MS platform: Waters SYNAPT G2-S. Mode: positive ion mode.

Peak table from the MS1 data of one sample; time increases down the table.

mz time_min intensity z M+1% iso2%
375.855 14.19 2.3e2 - - -
183.920 14.19 2.1e2 - - -
207.982 14.19 1.4e2 - - -
182.934 14.19 1.2e2 - - -
179.938 14.19 1.1e2 - - -
177.967 14.27 4.4e2 - - -
280.096 14.33 2.6e2 - - -
243.900 14.41 2.0e2 - - -
248.957 14.41 1.3e2 - - -
184.944 14.46 1.1e2 - - -
296.902 14.54 3.2e2 - - -
215.017 14.54 1.3e2 - - -
277.926 14.54 1.1e2 - - -
246.894 14.60 2.1e2 - - -
309.084 14.60 1.8e2 - - -
136.923 14.60 1.8e2 - - -
177.956 14.60 1.6e2 - - -
224.907 14.65 2.6e2 - - -
217.892 14.73 1.2e2 - - -
